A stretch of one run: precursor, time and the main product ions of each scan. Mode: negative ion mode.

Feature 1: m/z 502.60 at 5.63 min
182.82 Th / 861;
126.90 Th / 504;
112.99 Th / 999

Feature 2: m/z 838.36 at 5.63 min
500.60 Th / 548;
498.61 Th / 416;
453.82 Th / 340;
420.67 Th / 368;
418.68 Th / 999;
416.68 Th / 742;
228.82 Th / 270;
126.91 Th / 715

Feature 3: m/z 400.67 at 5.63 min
126.91 Th / 999

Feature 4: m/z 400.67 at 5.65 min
126.90 Th / 999

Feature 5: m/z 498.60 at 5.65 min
282.91 Th / 831;
262.91 Th / 448;
126.90 Th / 999;
113.99 Th / 616

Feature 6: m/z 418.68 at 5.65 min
162.84 Th / 630;
158.85 Th / 999

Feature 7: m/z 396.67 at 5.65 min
236.10 Th / 999

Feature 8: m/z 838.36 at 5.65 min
502.60 Th / 287;
500.60 Th / 999;
498.61 Th / 296;
496.60 Th / 275;
420.67 Th / 549;
418.68 Th / 695;
416.68 Th / 346;
374.69 Th / 183;
126.91 Th / 766

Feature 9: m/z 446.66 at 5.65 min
160.84 Th / 90;
158.90 Th / 38;
158.85 Th / 130;
126.91 Th / 999

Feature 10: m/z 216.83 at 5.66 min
172.84 Th / 999

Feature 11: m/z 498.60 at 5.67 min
465.88 Th / 879;
283.91 Th / 999;
256.51 Th / 655;
126.91 Th / 758

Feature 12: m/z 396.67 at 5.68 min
248.75 Th / 999;
221.15 Th / 709

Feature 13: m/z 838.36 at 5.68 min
838.51 Th / 258;
502.60 Th / 489;
500.60 Th / 999;
498.60 Th / 868;
496.61 Th / 237;
422.66 Th / 284;
420.67 Th / 720;
418.68 Th / 484;
416.68 Th / 484;
374.69 Th / 226;
372.69 Th / 284;
126.90 Th / 794

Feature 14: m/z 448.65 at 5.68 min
172.84 Th / 30;
170.85 Th / 27;
160.84 Th / 124;
158.85 Th / 82;
126.90 Th / 999

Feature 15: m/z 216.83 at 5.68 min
172.84 Th / 999;
147.04 Th / 462

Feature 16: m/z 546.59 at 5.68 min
126.90 Th / 999

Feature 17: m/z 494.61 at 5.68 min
252.74 Th / 183;
240.83 Th / 290;
126.91 Th / 999

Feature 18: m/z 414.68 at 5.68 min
126.90 Th / 999

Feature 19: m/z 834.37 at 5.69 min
500.61 Th / 342;
498.60 Th / 754;
496.60 Th / 806;
420.67 Th / 350;
416.68 Th / 999;
370.69 Th / 377;
158.84 Th / 324;
126.90 Th / 683

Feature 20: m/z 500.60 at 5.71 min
500.60 Th / 209;
498.60 Th / 345;
454.81 Th / 163;
282.91 Th / 403;
280.91 Th / 306;
266.82 Th / 159;
164.92 Th / 166;
162.90 Th / 263;
126.90 Th / 999;
112.98 Th / 298

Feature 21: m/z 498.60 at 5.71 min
280.91 Th / 319;
126.90 Th / 999;
114.98 Th / 505

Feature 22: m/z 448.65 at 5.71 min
172.84 Th / 52;
162.84 Th / 30;
160.84 Th / 103;
158.85 Th / 59;
126.90 Th / 999

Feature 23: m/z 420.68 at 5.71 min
126.90 Th / 999

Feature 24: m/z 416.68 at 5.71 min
160.84 Th / 999;
126.90 Th / 773

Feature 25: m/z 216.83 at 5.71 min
172.85 Th / 999

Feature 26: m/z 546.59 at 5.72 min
474.67 Th / 30;
419.67 Th / 24;
126.91 Th / 999

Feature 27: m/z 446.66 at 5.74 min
158.84 Th / 43;
126.90 Th / 999

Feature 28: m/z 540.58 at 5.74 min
126.90 Th / 999

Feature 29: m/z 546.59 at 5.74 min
126.90 Th / 999;
115.85 Th / 23

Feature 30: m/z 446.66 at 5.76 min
160.85 Th / 31;
126.91 Th / 999

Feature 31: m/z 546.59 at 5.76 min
421.65 Th / 28;
126.90 Th / 999

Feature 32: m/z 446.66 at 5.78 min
126.91 Th / 999

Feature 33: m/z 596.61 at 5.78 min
454.74 Th / 118;
324.75 Th / 104;
270.91 Th / 104;
230.81 Th / 102;
224.92 Th / 104;
216.83 Th / 123;
126.90 Th / 999

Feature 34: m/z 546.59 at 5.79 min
340.74 Th / 21;
126.91 Th / 999

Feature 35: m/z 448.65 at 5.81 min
126.90 Th / 999

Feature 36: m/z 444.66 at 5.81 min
126.90 Th / 999

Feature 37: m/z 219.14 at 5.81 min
219.14 Th / 999;
174.84 Th / 400

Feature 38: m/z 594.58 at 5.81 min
126.91 Th / 999;
116.93 Th / 23

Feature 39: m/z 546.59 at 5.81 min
126.91 Th / 999

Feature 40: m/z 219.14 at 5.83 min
219.14 Th / 999;
173.13 Th / 105

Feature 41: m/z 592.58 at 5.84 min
126.90 Th / 999

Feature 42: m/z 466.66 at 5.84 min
126.90 Th / 999

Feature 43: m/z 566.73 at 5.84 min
126.91 Th / 999;
116.93 Th / 312

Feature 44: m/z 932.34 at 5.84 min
592.58 Th / 25;
126.90 Th / 999

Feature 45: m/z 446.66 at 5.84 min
126.90 Th / 999

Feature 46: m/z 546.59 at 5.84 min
126.91 Th / 999

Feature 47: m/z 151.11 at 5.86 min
149.10 Th / 999

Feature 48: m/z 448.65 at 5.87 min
160.84 Th / 22;
126.90 Th / 999

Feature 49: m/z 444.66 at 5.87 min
126.91 Th / 999

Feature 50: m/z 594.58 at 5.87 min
324.76 Th / 33;
322.75 Th / 37;
320.76 Th / 23;
126.90 Th / 999

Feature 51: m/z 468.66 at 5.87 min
126.91 Th / 999

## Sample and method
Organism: Asparagopsis taxiformis
Instrument: Bruker timsTOF
Preparation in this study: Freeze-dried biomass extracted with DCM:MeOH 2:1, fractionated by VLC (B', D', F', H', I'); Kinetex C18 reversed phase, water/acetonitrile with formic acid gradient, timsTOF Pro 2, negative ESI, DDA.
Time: Summer
Material: gametophyte thalli
Sampling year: 2021
This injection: sample source: sample
Study: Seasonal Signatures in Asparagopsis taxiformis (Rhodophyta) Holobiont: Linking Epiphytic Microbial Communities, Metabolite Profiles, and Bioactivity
